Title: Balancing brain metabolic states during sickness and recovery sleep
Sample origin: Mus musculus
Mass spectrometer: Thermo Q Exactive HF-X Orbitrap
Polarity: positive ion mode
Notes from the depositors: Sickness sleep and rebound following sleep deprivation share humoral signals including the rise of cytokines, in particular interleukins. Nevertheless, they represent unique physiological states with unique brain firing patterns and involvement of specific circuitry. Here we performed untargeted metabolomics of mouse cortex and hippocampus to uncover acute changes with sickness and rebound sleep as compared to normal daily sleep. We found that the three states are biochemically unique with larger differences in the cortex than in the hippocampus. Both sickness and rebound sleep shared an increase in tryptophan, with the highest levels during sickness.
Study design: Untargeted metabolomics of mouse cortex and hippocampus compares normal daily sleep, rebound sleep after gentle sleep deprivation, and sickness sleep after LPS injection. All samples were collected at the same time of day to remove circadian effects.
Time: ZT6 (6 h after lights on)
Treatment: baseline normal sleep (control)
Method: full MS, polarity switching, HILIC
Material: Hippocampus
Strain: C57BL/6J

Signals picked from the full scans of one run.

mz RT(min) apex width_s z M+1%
212.119 15.22 4.0e5 17 - -
104.071 15.24 4.9e6 15 - -
194.084 15.24 4.4e6 20 - -
135.101 15.24 2.8e6 7 - -
394.891 15.27 8.8e5 119 - -
254.948 15.27 4.6e5 116 - -
352.880 15.29 2.9e5 18 - -
135.101 15.31 2.5e6 8 - -
124.097 15.33 2.6e6 95 - -
104.070 15.35 4.7e6 7 - -
98.984 15.35 1.5e6 16 - -
124.087 15.35 1.1e6 6 - -
352.948 15.41 4.4e5 26 - -
193.993 15.41 3.2e5 10 - -
118.086 15.42 5.7e6 7 - -
552.844 15.42 2.2e6 219 - -
135.101 15.44 2.6e6 52 - -
176.991 15.44 7.1e5 12 - -
212.121 15.44 3.4e5 10 - -
352.991 15.44 2.7e5 12 - -
194.021 15.44 2.6e5 11 - -
122.081 15.46 2.8e6 5 - -
132.102 15.46 2.1e6 7 - -
352.882 15.46 2.9e5 18 - -
176.974 15.48 1.5e6 12 - -
212.098 15.48 1.0e6 7 - -
212.102 15.48 3.9e5 7 - -
212.070 15.48 3.4e5 37 - -
176.968 15.50 6.9e5 7 - -
176.990 15.52 6.8e5 6 - -
176.977 15.52 3.3e5 23 - -
352.924 15.54 4.6e5 17 - -
212.090 15.54 4.4e5 33 - -
176.967 15.56 8.3e5 23 - -
193.993 15.56 3.2e5 29 - -
130.050 15.61 1.8e6 9 - -
214.927 15.61 4.6e5 124 - -
194.003 15.61 3.4e5 25 - -
104.071 15.65 4.8e6 18 - -
212.121 15.65 2.9e5 15 - -
212.090 15.67 3.9e5 15 - -
176.966 15.69 8.2e5 10 - -
235.966 15.69 6.0e5 292 - -
212.089 15.69 4.4e5 23 - -
193.993 15.69 3.0e5 24 - -
550.880 15.72 4.5e6 9 1 4
726.845 15.72 1.6e6 10 - -
176.991 15.72 6.4e5 15 - -
902.809 15.72 5.4e5 10 - -
122.081 15.74 2.8e6 29 - -
924.790 15.74 5.3e5 8 - -
574.826 15.74 4.7e5 11 - -
212.071 15.74 2.9e5 23 - -
132.102 15.76 2.4e6 77 - -
748.827 15.76 1.4e6 7 - -
596.808 15.76 2.5e5 7 - -
396.886 15.76 2.5e5 9 - -
572.862 15.78 3.7e6 8 - -
770.808 15.78 1.2e6 6 - -
946.772 15.78 5.9e5 5 - -
968.754 15.78 2.8e5 6 - -
594.844 15.80 2.9e6 6 - -
792.790 15.80 1.0e6 5 - -
202.924 15.80 3.6e5 23 - -
418.880 15.82 5.1e6 7 - -
440.862 15.82 3.9e6 7 - -
616.826 15.82 2.3e6 6 - -
638.808 15.82 1.8e6 6 - -
814.772 15.82 7.5e5 6 - -
836.754 15.82 7.0e5 5 - -
880.718 15.82 5.6e5 6 - -
462.844 15.84 3.5e6 7 - -
660.790 15.84 1.5e6 6 - -
682.772 15.84 1.4e6 6 - -
858.736 15.84 5.4e5 6 - -
902.699 15.84 5.3e5 5 - -
766.754 15.84 5.0e5 6 - -
704.754 15.84 4.3e5 6 - -
788.736 15.84 3.2e5 5 - -
748.717 15.84 2.8e5 5 - -
283.943 15.84 2.7e5 20 - -
484.826 15.86 1.4e6 7 - -
546.827 15.86 9.1e5 8 - -
91.054 15.86 8.5e5 134 - -
506.808 15.86 7.1e5 8 - -
348.881 15.86 6.5e5 18 - -
630.809 15.86 4.5e5 7 - -
282.909 15.86 2.6e5 18 - -
726.735 15.86 2.6e5 5 - -
286.881 15.88 4.3e6 17 - -
410.881 15.88 6.8e5 17 - -
590.790 15.88 5.4e5 8 - -
568.809 15.88 4.8e5 8 - -
516.845 15.88 3.9e5 17 - -
696.755 15.88 3.9e5 7 - -
612.773 15.88 3.8e5 9 - -
662.828 15.88 3.4e5 16 - -
652.791 15.88 3.4e5 7 - -
736.773 15.88 3.1e5 7 - -
674.773 15.88 3.1e5 7 - -
432.863 15.88 3.1e5 17 - -
758.755 15.88 2.5e5 6 - -
714.791 15.88 2.5e5 8 - -
326.873 15.89 2.8e6 17 - -
392.845 15.89 2.5e6 16 - -
432.837 15.89 1.2e6 16 - -
560.809 15.89 6.6e5 15 - -
494.863 15.89 6.0e5 18 - -
498.809 15.89 5.6e5 16 - -
370.863 15.89 5.4e5 17 - -
684.810 15.89 5.2e5 15 - -
582.791 15.89 4.9e5 13 - -
538.827 15.89 4.9e5 16 - -
454.845 15.89 4.2e5 16 - -
476.827 15.89 4.2e5 16 - -
622.809 15.89 4.0e5 13 - -
718.737 15.89 2.8e5 9 - -
578.846 15.91 5.5e5 17 - -
538.802 15.91 3.9e5 16 - -
604.773 15.91 3.8e5 15 - -
706.792 15.91 3.7e5 12 - -
516.820 15.91 3.1e5 15 - -
666.773 15.93 6.2e5 15 - -
644.791 15.93 5.0e5 16 - -
128.941 15.93 4.2e5 7 - -
790.774 15.93 3.4e5 13 - -
768.792 15.93 2.5e5 15 - -
128.965 15.95 6.8e5 4 - -
600.828 15.95 3.5e5 15 - -
419.845 15.95 3.0e5 11 - -
530.828 15.97 5.9e5 11 - -
614.810 15.97 5.0e5 11 - -
688.755 15.97 4.4e5 13 - -
700.819 15.97 3.6e5 11 - -
676.810 15.97 3.5e5 10 - -
435.855 15.97 3.4e5 10 - -
685.829 15.97 3.1e5 8 - -
541.818 15.97 2.9e5 8 - -
559.855 15.97 2.9e5 7 - -
658.828 15.97 2.9e5 13 - -
669.819 15.97 2.9e5 10 - -
596.828 15.97 2.8e5 9 - -
234.077 15.99 2.9e6 21 1 6
318.900 15.99 2.3e6 12 - -
380.900 15.99 1.2e6 12 - -
358.918 15.99 1.2e6 12 - -
526.883 15.99 9.7e5 12 - -
128.965 15.99 8.2e5 6 - -
261.961 15.99 7.9e5 21 - -
548.864 15.99 7.4e5 11 - -
486.864 15.99 6.7e5 11 - -
716.829 15.99 6.7e5 10 - -
130.958 15.99 6.2e5 11 - -
570.846 15.99 5.7e5 12 - -
654.828 15.99 4.8e5 12 - -
663.847 15.99 4.5e5 9 - -
800.811 15.99 4.3e5 11 - -
212.033 15.99 4.3e5 11 - -
601.847 15.99 3.7e5 10 - -
157.083 15.99 3.7e5 13 - -
705.838 15.99 3.6e5 8 - -
442.900 15.99 3.5e5 12 - -
466.842 15.99 3.4e5 9 - -
647.837 15.99 3.3e5 12 - -
643.838 15.99 3.1e5 9 - -
698.792 15.99 3.1e5 11 - -
579.864 15.99 3.1e5 11 - -
694.847 15.99 3.1e5 12 - -
852.774 15.99 3.0e5 12 - -
711.810 15.99 2.9e5 11 - -
742.810 15.99 2.9e5 9 - -
884.794 15.99 2.6e5 11 - -
720.774 15.99 2.6e5 11 - -
523.837 15.99 2.5e5 11 - -
380.874 16.01 5.0e6 12 1 5
446.846 16.01 4.1e6 12 1 5
486.838 16.01 2.5e6 12 - -
274.936 16.01 2.4e6 11 - -
552.810 16.01 2.3e6 10 - -
296.918 16.01 1.9e6 12 - -
106.971 16.01 1.8e6 11 - -
105.042 16.01 1.7e6 15 - -
208.938 16.01 1.2e6 12 - -
424.864 16.01 1.1e6 11 - -
212.936 16.01 1.1e6 11 - -
592.802 16.01 9.4e5 10 - -
658.774 16.01 8.9e5 10 - -
402.882 16.01 7.6e5 12 - -
632.846 16.01 7.3e5 10 - -
252.928 16.01 7.1e5 10 - -
508.846 16.01 5.4e5 11 - -
621.856 16.01 5.1e5 10 - -
592.828 16.01 4.7e5 10 - -
393.864 16.01 4.1e5 11 - -
610.865 16.01 4.0e5 12 - -
472.827 16.01 4.0e5 11 - -
674.838 16.01 3.9e5 10 - -
758.820 16.01 3.4e5 7 - -
738.811 16.01 3.2e5 11 - -
698.767 16.01 2.8e5 10 - -
314.902 16.01 2.7e5 10 - -
492.824 16.01 2.5e5 10 - -
837.783 16.01 2.5e5 9 - -
636.792 16.03 5.5e5 12 - -
590.855 16.03 3.8e5 10 - -
358.892 16.03 3.5e5 12 - -
727.819 16.03 2.6e5 9 - -
689.828 16.03 2.5e5 11 - -
784.801 16.03 2.5e5 10 - -
464.882 16.04 4.4e5 12 - -
84.911 16.08 6.8e5 12 - -
608.776 16.08 3.0e5 5 - -
128.958 16.08 2.5e5 7 - -
356.855 16.10 1.7e6 7 - -
396.848 16.10 1.2e6 7 - -
462.819 16.10 9.7e5 6 - -
502.812 16.10 5.2e5 8 - -
568.784 16.10 4.2e5 7 - -
448.811 16.10 3.3e5 7 - -
542.856 16.10 2.9e5 7 - -
86.909 16.10 2.7e5 15 - -
184.920 16.12 4.3e6 7 - -
250.891 16.12 3.4e6 7 - -
290.884 16.12 2.4e6 7 - -
342.847 16.12 7.5e5 6 - -
478.793 16.12 5.9e5 5 - -
408.819 16.12 5.7e5 6 - -
334.873 16.12 4.9e5 7 - -
312.892 16.12 4.1e5 7 - -
290.910 16.12 3.8e5 7 - -
584.758 16.12 2.8e5 5 - -
224.912 16.12 2.7e5 6 - -
186.918 16.12 2.5e5 7 - -
258.891 16.14 2.2e6 7 - -
280.873 16.14 1.7e6 6 - -
146.925 16.14 1.6e6 8 - -
306.858 16.14 1.4e6 6 - -
302.854 16.14 1.0e6 7 - -
372.829 16.14 9.2e5 5 - -
412.822 16.14 6.4e5 6 - -
358.821 16.14 5.0e5 6 - -
424.792 16.14 3.7e5 5 - -
350.847 16.14 2.6e5 5 - -
478.818 16.14 2.5e5 5 - -
456.836 16.14 2.5e5 5 - -
236.909 16.16 3.7e6 9 - -
266.865 16.16 2.4e6 6 - -
388.803 16.16 8.4e5 5 - -
318.828 16.16 8.1e5 6 - -
122.945 16.16 6.4e5 10 - -
428.796 16.16 4.7e5 5 - -
440.767 16.16 3.6e5 5 - -
306.884 16.16 3.3e5 6 - -
328.866 16.16 3.2e5 6 - -
268.863 16.16 3.0e5 5 - -
480.759 16.16 2.6e5 5 - -
442.829 16.16 2.6e5 5 - -
200.894 16.18 2.6e6 7 - -
282.839 16.18 2.4e6 6 - -
296.846 16.18 1.2e6 6 - -
322.832 16.18 1.1e6 6 - -
80.954 16.18 6.0e5 9 - -
404.777 16.18 5.5e5 6 - -
284.837 16.18 4.6e5 6 - -
202.892 16.18 4.1e5 7 - -
444.770 16.18 3.7e5 5 - -
374.795 16.18 3.5e5 5 - -
344.840 16.18 3.3e5 6 - -
456.740 16.18 2.8e5 5 - -
274.865 16.19 2.0e6 8 - -
338.806 16.19 9.5e5 6 - -
420.751 16.19 6.6e5 6 - -
334.802 16.19 5.9e5 6 - -
382.795 16.19 3.3e5 5 - -
460.743 16.19 3.3e5 5 - -
390.769 16.19 3.2e5 6 - -
606.752 16.19 2.8e5 5 - -
276.863 16.19 2.7e5 8 - -
340.804 16.19 2.6e5 6 - -
216.868 16.21 3.0e6 8 - -
312.820 16.21 1.1e6 7 - -
322.858 16.21 7.0e5 8 - -
350.776 16.21 5.7e5 8 - -
218.866 16.21 5.1e5 9 - -
260.857 16.21 3.6e5 9 - -
476.718 16.21 2.9e5 5 - -
558.664 16.21 2.8e5 6 - -
298.813 16.23 3.1e6 8 - -
354.779 16.23 1.1e6 9 - -
300.811 16.23 7.8e5 8 - -
360.813 16.23 5.5e5 8 - -
252.049 16.23 4.2e5 21 - -
398.769 16.23 4.0e5 9 - -
406.743 16.23 3.8e5 8 - -
356.778 16.23 3.6e5 9 - -
438.723 16.23 3.3e5 8 - -
460.770 16.23 2.8e5 8 - -
574.637 16.23 2.8e5 10 - -
422.814 16.23 2.5e5 8 - -
436.725 16.25 7.1e5 11 - -
622.726 16.25 3.9e5 8 - -
492.692 16.25 3.7e5 8 - -
660.682 16.25 2.7e5 7 - -
140.918 16.27 7.9e5 11 - -
81.988 16.27 3.9e5 14 - -
138.919 16.29 5.6e6 12 - -
79.990 16.29 4.3e6 14 - -
232.842 16.29 2.9e6 11 - -
276.831 16.29 1.4e6 11 - -
438.788 16.29 1.1e6 11 - -
238.875 16.29 9.2e5 10 - -
277.095 16.29 4.2e5 28 - -
738.656 16.29 3.0e5 11 - -
478.742 16.29 2.9e5 11 - -
98.926 16.29 2.7e5 12 - -
314.787 16.31 5.6e6 11 1 2
338.832 16.31 2.5e6 11 - -
370.753 16.31 1.9e6 12 - -
376.787 16.31 1.3e6 12 - -
243.980 16.31 9.7e5 17 - -
180.871 16.31 8.9e5 10 - -
414.743 16.31 8.8e5 10 - -
638.700 16.31 8.7e5 11 - -
372.752 16.31 8.4e5 11 - -
234.840 16.31 7.9e5 12 - -
340.830 16.31 7.2e5 11 - -
676.656 16.31 5.0e5 11 - -
514.699 16.31 4.8e5 11 - -
576.700 16.31 4.8e5 10 1 35
590.611 16.31 4.6e5 11 - -
378.785 16.31 4.4e5 12 - -
416.741 16.31 3.1e5 11 - -
592.609 16.31 2.9e5 10 - -
510.664 16.31 2.9e5 11 - -
135.101 16.33 2.4e6 10 - -
452.699 16.33 1.3e6 11 - -
254.881 16.33 1.0e6 23 - -
476.744 16.33 7.1e5 11 - -
454.697 16.33 6.2e5 10 - -
538.744 16.33 5.6e5 10 - -
176.872 16.33 4.7e5 7 - -
508.666 16.33 4.7e5 10 - -
198.923 16.33 4.6e5 18 - -
232.040 16.33 4.6e5 18 - -
176.880 16.33 4.1e5 11 - -
440.786 16.33 4.0e5 11 - -
278.829 16.33 3.7e5 12 - -
176.857 16.33 3.1e5 11 - -
776.611 16.33 3.0e5 10 - -
552.656 16.33 2.9e5 11 - -
540.742 16.33 2.5e5 12 - -
640.698 16.34 4.5e5 14 - -
466.706 16.34 3.4e5 15 - -
678.655 16.34 3.1e5 10 - -
560.629 16.34 2.8e5 12 - -
504.662 16.36 4.1e5 15 - -
628.663 16.38 2.7e5 15 1 59
590.707 16.40 3.7e5 17 - -
690.663 16.40 3.2e5 15 - -
492.749 16.40 2.5e5 16 - -
292.837 16.42 8.9e5 20 - -
490.751 16.42 7.1e5 16 - -
330.792 16.42 5.9e5 18 - -
422.716 16.42 5.4e5 15 - -
368.748 16.42 3.8e5 16 - -
392.793 16.42 2.7e5 18 - -
428.750 16.42 2.7e5 17 - -
328.794 16.44 2.5e6 18 - -
366.750 16.44 1.0e6 16 - -
390.795 16.44 8.6e5 18 - -
642.670 16.44 4.0e5 9 - -
290.838 16.46 4.8e6 19 - -
542.714 16.46 1.1e6 8 - -
544.712 16.46 3.9e5 8 - -
564.696 16.46 2.6e5 9 - -
580.670 16.46 2.5e5 8 - -
504.758 16.48 1.4e6 9 - -
718.678 16.48 4.7e5 7 - -
506.756 16.48 3.9e5 8 - -
756.633 16.48 3.8e5 7 - -
466.802 16.49 2.2e6 9 - -
488.784 16.49 8.1e5 8 - -
680.722 16.49 6.7e5 7 - -
526.740 16.49 5.7e5 8 - -
468.800 16.49 4.5e5 8 - -
702.704 16.49 3.2e5 7 - -
740.659 16.49 2.7e5 7 - -
274.865 16.51 1.5e6 10 - -
642.766 16.51 8.5e5 9 - -
428.846 16.53 3.3e6 10 - -
450.828 16.53 1.2e6 9 - -
664.748 16.53 5.1e5 7 - -
818.729 16.53 4.4e5 6 - -
430.844 16.53 4.2e5 11 - -
472.810 16.53 3.2e5 8 - -
135.101 16.55 2.4e6 8 - -
236.909 16.55 2.4e6 15 - -
604.810 16.55 1.1e6 10 - -
216.925 16.55 8.6e5 36 - -
780.774 16.55 4.5e5 10 - -
